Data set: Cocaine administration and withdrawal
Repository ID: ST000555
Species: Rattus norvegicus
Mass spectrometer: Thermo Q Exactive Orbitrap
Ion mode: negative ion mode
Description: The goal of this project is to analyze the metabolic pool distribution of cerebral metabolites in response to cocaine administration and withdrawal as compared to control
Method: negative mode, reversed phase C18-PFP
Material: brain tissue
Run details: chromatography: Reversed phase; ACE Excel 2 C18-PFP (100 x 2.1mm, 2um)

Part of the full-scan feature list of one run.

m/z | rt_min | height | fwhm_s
407.5 | 5.99 | 3.2e4 | 2
708.8 | 5.99 | 2.9e4 | 1
891.7 | 5.99 | 2.6e4 | 7
861.6 | 5.99 | 2.4e4 | 13
990.2 | 5.99 | 2.3e4 | 3
389.3 | 5.99 | 2.3e4 | 2
849.7 | 5.99 | 1.9e4 | 2
941.8 | 5.99 | 1.9e4 | 3
786.9 | 5.99 | 1.9e4 | 3
129.0 | 5.99 | 1.8e4 | 7
898.3 | 5.99 | 1.8e4 | 4
823.2 | 5.99 | 1.7e4 | 2
968.6 | 5.99 | 1.7e4 | 3
946.8 | 5.99 | 1.6e4 | 3
763.6 | 5.99 | 1.4e4 | 6
672.1 | 5.99 | 1.3e4 | 4
748.6 | 5.99 | 1.2e4 | 13
995.4 | 5.99 | 1.2e4 | 16
848.4 | 5.99 | 1.2e4 | 6
295.2 | 5.99 | 1.1e4 | 5
245.3 | 5.99 | 1.1e4 | 2
523.3 | 5.99 | 1.1e4 | 5
854.6 | 5.99 | 1.0e4 | 4
413.2 | 5.99 | 9.6e3 | 6
741.4 | 5.99 | 9.6e3 | 4
703.8 | 5.99 | 9.6e3 | 4
529.5 | 5.99 | 8.1e3 | 5
979.3 | 6.00 | 3.7e4 | 6
917.5 | 6.00 | 2.2e4 | 1
954.7 | 6.00 | 2.1e4 | 3
915.2 | 6.00 | 2.0e4 | 5
451.5 | 6.00 | 2.0e4 | 6
725.9 | 6.00 | 1.6e4 | 5
219.2 | 6.00 | 1.5e4 | 3
591.6 | 6.00 | 1.5e4 | 9
538.5 | 6.00 | 1.4e4 | 4
619.9 | 6.00 | 1.4e4 | 4
691.2 | 6.00 | 1.3e4 | 3
373.9 | 6.00 | 1.2e4 | 6
722.9 | 6.00 | 1.1e4 | 4
477.5 | 6.00 | 1.0e4 | 3
197.1 | 6.00 | 9.6e3 | 1
993.8 | 6.00 | 9.2e3 | 5
261.3 | 6.00 | 8.7e3 | 5
878.7 | 6.00 | 8.0e3 | 3
805.8 | 6.00 | 7.8e3 | 3
360.6 | 6.00 | 7.0e3 | 6
614.8 | 6.00 | 6.2e3 | 5
726.5 | 6.00 | 3.3e4 | 7
301.3 | 6.00 | 3.0e4 | 7
404.4 | 6.00 | 2.3e4 | 7
563.6 | 6.00 | 1.3e4 | 10
820.2 | 6.00 | 1.1e4 | 2
159.1 | 6.00 | 1.1e4 | 7
724.8 | 6.00 | 9.2e3 | 3
545.5 | 6.00 | 8.7e3 | 9
682.4 | 6.01 | 2.6e4 | 5
518.5 | 6.01 | 2.5e4 | 6
452.5 | 6.01 | 2.0e4 | 2
426.7 | 6.01 | 1.8e4 | 3
684.4 | 6.01 | 1.8e4 | 4
173.0 | 6.01 | 1.6e4 | 8
628.8 | 6.01 | 1.4e4 | 4
680.8 | 6.01 | 1.3e4 | 3
553.3 | 6.01 | 1.1e4 | 2
383.2 | 6.01 | 1.0e4 | 3
815.7 | 6.01 | 1.0e4 | 1
617.6 | 6.01 | 9.9e3 | 3
621.8 | 6.01 | 8.7e3 | 2
936.7 | 6.01 | 8.6e3 | 4
552.6 | 6.01 | 8.5e3 | 7
704.3 | 6.01 | 7.0e3 | 5
556.2 | 6.02 | 3.6e4 | 3
309.4 | 6.02 | 3.0e4 | 4
664.8 | 6.02 | 2.6e4 | 4
679.5 | 6.02 | 2.0e4 | 4
460.5 | 6.02 | 1.8e4 | 6
644.8 | 6.02 | 1.8e4 | 6
607.1 | 6.02 | 1.7e4 | 3
558.2 | 6.02 | 1.7e4 | 3
957.3 | 6.02 | 1.2e4 | 11
767.9 | 6.02 | 1.1e4 | 2
705.3 | 6.02 | 1.1e4 | 6
520.5 | 6.02 | 1.0e4 | 4
701.1 | 6.02 | 9.7e3 | 3
715.8 | 6.02 | 8.4e3 | 3
370.9 | 6.02 | 3.8e4 | 4
662.7 | 6.02 | 3.0e4 | 8
631.5 | 6.02 | 2.4e4 | 2
709.9 | 6.02 | 2.0e4 | 6
941.0 | 6.02 | 1.4e4 | 4
676.5 | 6.02 | 1.2e4 | 4
427.7 | 6.02 | 1.2e4 | 3
978.3 | 6.02 | 1.1e4 | 3
564.6 | 6.02 | 1.1e4 | 10
540.9 | 6.02 | 9.7e3 | 2
640.3 | 6.02 | 9.2e3 | 2
700.6 | 6.02 | 8.6e3 | 7
384.3 | 6.02 | 7.3e3 | 2
513.6 | 6.02 | 6.4e3 | 6
428.8 | 6.03 | 4.0e4 | 4
629.4 | 6.03 | 2.2e4 | 2
386.3 | 6.03 | 1.5e4 | 2
708.0 | 6.03 | 1.4e4 | 7
670.9 | 6.03 | 1.3e4 | 5
866.3 | 6.03 | 1.3e4 | 3
498.7 | 6.03 | 1.2e4 | 9
501.3 | 6.03 | 1.1e4 | 6
851.8 | 6.03 | 1.0e4 | 4
710.4 | 6.03 | 1.0e4 | 11
908.3 | 6.03 | 9.2e3 | 3
969.9 | 6.03 | 9.0e3 | 3
779.1 | 6.03 | 7.3e3 | 2
860.7 | 6.04 | 1.7e4 | 3
363.5 | 6.04 | 1.7e4 | 4
829.1 | 6.04 | 1.5e4 | 5
945.3 | 6.04 | 1.5e4 | 2
85.0 | 6.04 | 1.3e4 | 3
508.6 | 6.04 | 1.3e4 | 3
782.4 | 6.04 | 1.2e4 | 2
702.1 | 6.04 | 1.0e4 | 3
698.7 | 6.04 | 1.0e4 | 3
959.8 | 6.04 | 9.3e3 | 3
870.9 | 6.04 | 9.0e3 | 2
607.7 | 6.04 | 8.9e3 | 3
752.8 | 6.04 | 8.1e3 | 3
499.6 | 6.04 | 6.8e3 | 3
291.3 | 6.04 | 6.7e3 | 5
742.6 | 6.05 | 3.3e4 | 13
683.0 | 6.05 | 1.7e4 | 5
987.0 | 6.05 | 1.6e4 | 2
954.4 | 6.05 | 1.6e4 | 4
364.5 | 6.05 | 1.3e4 | 3
475.5 | 6.05 | 1.2e4 | 10
910.7 | 6.05 | 1.2e4 | 3
805.3 | 6.05 | 1.1e4 | 3
708.6 | 6.05 | 1.0e4 | 9
921.1 | 6.05 | 9.9e3 | 3
365.4 | 6.05 | 8.8e3 | 4
250.6 | 6.05 | 8.6e3 | 3
926.4 | 6.05 | 8.3e3 | 3
994.7 | 6.05 | 7.9e3 | 3
780.8 | 6.05 | 7.0e3 | 2
187.0 | 6.05 | 6.3e3 | 4
326.3 | 6.05 | 3.0e4 | 4
807.6 | 6.05 | 2.6e4 | 4
847.3 | 6.05 | 2.0e4 | 13
727.6 | 6.05 | 1.8e4 | 9
914.2 | 6.05 | 1.3e4 | 3
681.6 | 6.05 | 1.3e4 | 6
912.1 | 6.05 | 9.7e3 | 3
697.5 | 6.05 | 9.4e3 | 3
628.7 | 6.05 | 9.1e3 | 2
707.4 | 6.05 | 6.8e3 | 3
961.4 | 6.05 | 6.6e3 | 3
762.6 | 6.06 | 1.7e4 | 15
685.9 | 6.06 | 1.6e4 | 3
953.7 | 6.06 | 1.6e4 | 3
912.8 | 6.06 | 1.4e4 | 3
824.6 | 6.06 | 1.2e4 | 5
775.6 | 6.06 | 1.0e4 | 2
898.7 | 6.06 | 1.0e4 | 3
231.2 | 6.06 | 9.9e3 | 5
914.5 | 6.06 | 8.8e3 | 3
942.8 | 6.06 | 7.5e3 | 8
814.1 | 6.06 | 6.6e3 | 8
716.9 | 6.07 | 3.0e4 | 2
888.2 | 6.07 | 2.5e4 | 4
804.3 | 6.07 | 1.7e4 | 2
764.6 | 6.07 | 1.6e4 | 11
507.5 | 6.07 | 1.5e4 | 4
924.3 | 6.07 | 1.4e4 | 2
850.6 | 6.07 | 1.2e4 | 5
892.6 | 6.07 | 1.2e4 | 3
828.4 | 6.07 | 9.6e3 | 1
835.8 | 6.07 | 9.2e3 | 3
587.4 | 6.07 | 7.0e3 | 5
867.5 | 6.07 | 6.9e3 | 2
892.2 | 6.07 | 1.7e4 | 7
945.7 | 6.07 | 1.5e4 | 5
506.5 | 6.07 | 1.5e4 | 4
810.4 | 6.07 | 1.4e4 | 9
909.7 | 6.07 | 1.1e4 | 5
800.2 | 6.07 | 1.1e4 | 5
251.1 | 6.07 | 1.0e4 | 8
973.2 | 6.07 | 1.0e4 | 3
625.3 | 6.07 | 9.9e3 | 8
836.6 | 6.07 | 9.5e3 | 15
357.0 | 6.07 | 9.2e3 | 5
976.7 | 6.07 | 8.8e3 | 5
757.4 | 6.07 | 8.5e3 | 2
964.7 | 6.07 | 8.4e3 | 3
801.8 | 6.07 | 8.0e3 | 4
328.3 | 6.07 | 7.8e3 | 9
932.3 | 6.07 | 7.4e3 | 3
477.4 | 6.07 | 7.1e3 | 5
818.0 | 6.07 | 6.7e3 | 4
784.7 | 6.07 | 6.2e3 | 6
657.6 | 6.08 | 2.9e4 | 7
790.5 | 6.08 | 2.7e4 | 10
